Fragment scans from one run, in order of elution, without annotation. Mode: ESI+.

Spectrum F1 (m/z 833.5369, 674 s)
833.536 82
831.577 71
830.806 17
830.576 100
829.570 13
774.558 17
774.523 15
773.519 14
770.563 32
631.424 14
463.006 12
295.121 52
288.158 17
277.152 14
184.120 12
184.074 63
153.140 12
112.082 13

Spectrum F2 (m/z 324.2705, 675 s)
324.271 100
282.316 9
277.917 8
252.174 8
241.117 9
236.145 10
212.120 8
210.052 5
209.119 9
204.116 11
195.099 11
185.079 11
166.084 9
164.120 12
126.036 23
112.020 37
104.010 15
99.011 10

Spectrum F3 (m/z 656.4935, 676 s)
656.490 67
578.329 14
548.889 15
544.366 19
477.328 19
317.172 14
302.120 13
264.139 14
226.079 35
225.075 100
207.064 32
197.081 13
194.996 13
179.071 37
162.124 14
139.125 14
134.065 13
75.100 13

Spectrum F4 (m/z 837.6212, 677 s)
834.546 31
833.528 10
781.569 10
780.547 16
771.612 11
597.489 11
476.299 12
365.180 22
364.177 69
347.170 24
346.165 100
337.133 11
328.151 12
318.175 14
295.115 17
277.110 11
208.001 15
184.071 18

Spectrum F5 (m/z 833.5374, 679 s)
833.534 91
831.578 81
830.575 38
829.579 25
477.325 17
476.296 21
365.181 16
364.226 18
364.178 100
346.167 86
334.168 27
318.172 36
300.161 30
296.129 22
295.116 56
277.107 35
190.111 18
184.073 17

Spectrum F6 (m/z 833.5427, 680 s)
833.547 31
831.589 29
830.673 13
830.581 30
775.550 13
656.302 9
365.184 16
364.176 65
347.168 12
346.166 100
328.150 11
313.127 9
310.141 11
296.128 10
295.117 23
277.107 13
184.075 17
125.088 9

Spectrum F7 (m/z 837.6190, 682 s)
835.651 10
834.554 10
833.531 7
780.546 9
536.312 7
477.302 13
476.304 24
435.295 7
365.181 19
364.177 100
347.169 42
346.166 96
328.150 9
319.176 7
318.167 12
300.159 12
296.121 8
218.916 7

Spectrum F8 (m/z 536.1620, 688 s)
504.111 24
503.108 29
417.032 21
416.032 23
415.036 36
360.028 22
359.027 20
345.968 18
301.057 38
300.062 29
299.298 32
299.061 100
282.050 29
281.048 19
262.249 31
223.063 49
219.121 17
149.043 37

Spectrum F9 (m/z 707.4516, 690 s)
705.658 13
705.579 18
664.461 13
628.449 14
594.400 25
495.446 15
495.344 12
439.278 13
427.258 12
259.893 14
257.211 14
206.140 16
185.074 14
184.071 53
111.128 16
102.072 13
101.068 100
86.093 15

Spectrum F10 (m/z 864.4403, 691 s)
864.445 100
843.466 11
575.326 12
430.255 13
429.253 39
429.178 11
428.262 17
421.209 14
416.227 11
353.180 13
350.279 11
263.947 11
245.119 13
233.119 13
199.115 12
175.135 12
124.085 23
120.088 21

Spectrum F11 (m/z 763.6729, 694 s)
763.675 24
761.659 14
760.733 12
760.715 8
760.630 10
759.693 18
625.635 10
568.426 8
351.305 9
317.269 8
303.211 8
283.174 8
215.219 8
185.113 9
184.105 100
149.163 8
86.111 7
81.083 8

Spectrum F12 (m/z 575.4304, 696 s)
575.433 100
573.520 9
573.492 7
573.280 9
464.313 14
464.253 8
463.311 24
296.262 8
271.189 9
253.211 7
253.180 10
239.238 7
207.175 15
189.170 8
182.055 9
165.133 9
149.128 8
103.952 15

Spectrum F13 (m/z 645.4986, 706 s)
645.506 10
642.515 10
623.292 10
610.603 17
608.423 100
587.561 12
576.499 30
576.439 11
575.449 12
450.502 12
391.283 12
366.328 10
233.177 10
221.049 9
204.140 10
187.901 10
177.112 11
132.105 9

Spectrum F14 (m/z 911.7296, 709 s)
911.731 100
909.845 10
909.717 37
909.627 11
909.499 12
908.709 11
907.474 10
907.234 13
600.506 11
579.537 11
577.534 10
452.262 12
314.286 15
278.226 12
260.212 12
173.160 14
123.084 10
121.100 10

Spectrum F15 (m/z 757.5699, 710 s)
757.569 72
755.516 4
712.387 4
646.462 5
431.247 4
355.069 16
185.076 16
184.073 100

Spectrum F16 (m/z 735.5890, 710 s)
735.589 33
677.502 11
651.539 16
623.468 12
597.485 11
522.396 22
521.401 42
493.403 16
476.387 12
410.270 15
392.266 45
391.262 100
364.263 14
279.133 13
184.072 27
164.008 18
140.903 12
120.964 11

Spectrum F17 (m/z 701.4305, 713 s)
647.377 14
647.148 10
646.373 54
645.368 100
633.507 16
605.539 14
576.486 12
517.511 10
512.255 10
488.359 10
424.427 10
371.096 12
186.907 10
184.075 38
175.033 10
162.928 11
154.121 10
86.099 15

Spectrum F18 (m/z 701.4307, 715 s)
686.394 5
647.374 17
646.370 37
645.367 100
626.420 5
568.328 8
481.334 4
473.217 5
449.240 4
439.218 4
422.124 5
355.069 6
335.211 5
233.028 4
184.075 22
178.120 4
124.996 5
109.097 4

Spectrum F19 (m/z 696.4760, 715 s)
694.625 43
694.537 23
693.521 25
679.438 32
645.368 18
641.475 15
625.392 21
624.391 33
623.388 100
568.332 46
567.321 74
512.332 15
512.270 30
511.266 46
455.200 25
400.143 17
149.100 24
82.946 15

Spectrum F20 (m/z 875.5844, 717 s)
875.581 100
873.664 14
873.613 39
872.622 89
871.645 16
808.578 24
769.470 14
761.500 17
561.393 13
382.161 14
328.755 14
324.120 20
323.108 32
314.799 18
305.133 14
303.268 16
293.176 13
95.087 16

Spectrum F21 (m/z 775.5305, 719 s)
775.530 100
773.624 14
772.590 10
718.529 11
717.520 11
521.159 8
519.300 9
463.313 8
341.157 21
326.088 9
307.081 10
285.098 31
284.165 8
267.086 50
249.075 8
233.170 8
184.074 17
162.094 9

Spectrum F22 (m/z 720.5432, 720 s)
720.541 100
717.451 16
609.416 18
608.414 45
606.560 20
605.554 23
575.503 29
549.366 17
479.043 16
475.291 19
407.658 17
399.352 15
396.303 17
268.287 20
216.137 16
179.136 15
158.125 20
132.098 16

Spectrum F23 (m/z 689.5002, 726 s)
689.498 100
687.360 10
686.682 9
686.441 12
619.524 11
578.374 22
577.374 12
493.407 9
466.303 11
465.338 9
465.242 10
453.096 10
329.052 13
305.159 10
241.075 11
239.055 15
169.989 9
162.047 9

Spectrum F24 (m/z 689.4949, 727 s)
689.497 100
687.574 13
686.668 11
578.378 26
577.366 25
521.320 14
477.359 10
462.104 12
423.926 11
336.113 12
331.258 11
317.206 12
239.970 12
233.948 12
141.090 12
139.078 10
131.035 11
101.073 13

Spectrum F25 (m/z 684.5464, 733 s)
681.437 16
577.368 18
459.278 15
425.255 17
351.192 15
313.133 23
298.144 15
296.119 15
295.121 17
257.068 32
241.070 28
239.090 15
239.054 100
221.047 28
193.051 16
177.053 14
149.064 22
123.040 14

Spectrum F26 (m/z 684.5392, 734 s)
680.681 12
449.448 14
315.145 19
314.123 11
313.127 20
297.130 22
272.174 11
257.068 14
243.100 13
241.071 32
239.053 100
226.951 12
221.046 23
197.081 26
193.049 13
169.045 13
120.964 13
115.037 11

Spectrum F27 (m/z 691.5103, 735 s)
691.510 100
689.659 3
689.497 31
688.663 7
597.190 3
580.390 4
579.390 14
577.373 8
526.793 3
523.345 4
441.223 3
434.986 4
393.185 3
294.136 3
223.139 4
216.926 3
169.046 3
150.137 4

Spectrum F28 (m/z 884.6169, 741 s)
884.625 100
882.631 41
882.312 20
881.646 27
880.685 20
412.214 28
392.163 28
379.091 22
346.167 22
318.856 22
279.089 19
218.915 20
216.931 20
210.079 21
154.061 20
146.981 25
119.058 21
79.939 21

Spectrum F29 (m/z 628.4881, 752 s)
563.502 4
562.504 17
561.600 6
561.502 45
560.501 100
559.934 4
313.282 9

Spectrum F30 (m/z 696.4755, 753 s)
694.621 33
692.517 9
639.487 7
591.278 8
575.511 8
562.513 22
561.506 49
560.499 100
559.637 7
325.196 8
311.317 7
311.152 8
253.068 10
245.192 9
239.163 9
163.075 9
161.019 9
100.112 8

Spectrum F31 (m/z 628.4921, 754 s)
562.514 11
561.508 35
560.572 5
560.504 100

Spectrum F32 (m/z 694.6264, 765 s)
694.629 7
560.499 7
327.145 13
309.134 14
271.086 4
253.072 100
235.059 16
209.084 13
207.062 8
191.070 4
181.087 8
181.050 27
179.071 5
163.074 12
161.059 6

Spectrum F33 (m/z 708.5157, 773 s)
706.524 15
705.529 27
704.519 34
665.459 15
664.459 39
663.454 100
639.490 16
609.401 17
608.398 25
607.391 97
552.331 33
551.331 76
497.275 15
495.270 53
463.290 14
434.295 17
304.158 20
286.143 16

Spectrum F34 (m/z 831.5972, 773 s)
831.593 61
828.702 16
649.651 14
648.628 23
631.625 15
630.614 37
618.625 17
384.391 19
325.092 17
292.303 13
265.271 18
264.269 75
247.242 13
184.074 18
168.097 22
167.099 38
166.098 100
165.115 22

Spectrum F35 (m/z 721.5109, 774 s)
718.557 8
717.534 5
685.541 5
685.438 100
666.497 7
664.473 7
664.451 5
663.455 7
607.404 6
603.550 5
577.518 6
556.312 7
551.329 10
549.539 5
495.272 5
322.080 5
181.051 5
120.963 5

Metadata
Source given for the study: Homo sapiens
MS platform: maXis
Preparation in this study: Sputum-derived communities cultured in tubes, sectioned by depth, extracted with solvent; LC-MS/MS on a Bruker maXis.
Sample: material: sputum culture section
Dataset: 3D WinCF Tubes
